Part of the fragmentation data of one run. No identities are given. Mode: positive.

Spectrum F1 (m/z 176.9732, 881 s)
top [over 50%] at m/z 128.951 158.965.
high [15 to 50%] at m/z 131.003 158.005 149.014 146.960 107.947 88.952 137.964 153.020 156.080 85.028 96.962 135.945.

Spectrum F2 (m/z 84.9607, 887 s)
top [over 50%] at m/z 84.960.
mid [4 to 15%] at m/z 80.418.

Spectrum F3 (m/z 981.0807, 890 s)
top [over 50%] at m/z 922.011.
high [15 to 50%] at m/z 790.009 531.662 760.759.
mid [4 to 15%] at m/z 646.316 667.864 321.927 593.242 281.874 265.940 731.883 533.714 291.934 351.870.

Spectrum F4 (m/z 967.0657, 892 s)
top [over 50%] at m/z 922.011.
high [15 to 50%] at m/z 923.009.
mid [4 to 15%] at m/z 247.932 321.943 789.994 588.783 762.009 924.021 412.890 391.936 632.636 325.768 825.696 201.036.

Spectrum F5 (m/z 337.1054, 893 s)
top [over 50%] at m/z 337.103.
high [15 to 50%] at m/z 239.200 324.007 95.091.
mid [4 to 15%] at m/z 335.179 196.932 334.927 267.000 149.010 226.870 295.019 246.990 252.929 269.082.

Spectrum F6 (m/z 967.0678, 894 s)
top [over 50%] at m/z 922.014.
high [15 to 50%] at m/z 923.009.
mid [4 to 15%] at m/z 212.916 672.877 512.951 768.483 360.926 565.960 440.687 694.933 796.717 293.929 614.667 267.884.

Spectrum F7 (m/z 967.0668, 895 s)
top [over 50%] at m/z 922.014.
high [15 to 50%] at m/z 319.935.
mid [4 to 15%] at m/z 229.923 330.961 256.963 923.004 563.974 462.761 790.033 759.132 467.967 924.011 806.754 162.963.

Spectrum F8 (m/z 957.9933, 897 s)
top [over 50%] at m/z 957.993.
high [15 to 50%] at m/z 732.962 601.941 693.944.
mid [4 to 15%] at m/z 751.817 507.715 825.957 355.913 477.969 672.956 581.370 675.987 846.008 388.985.

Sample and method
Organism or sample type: Mus musculus
Acquired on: maXis 4G
Preparation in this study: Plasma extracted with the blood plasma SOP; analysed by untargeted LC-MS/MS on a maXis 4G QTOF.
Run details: group: germ-free mouse
Project: Nobel twin study blood plasma
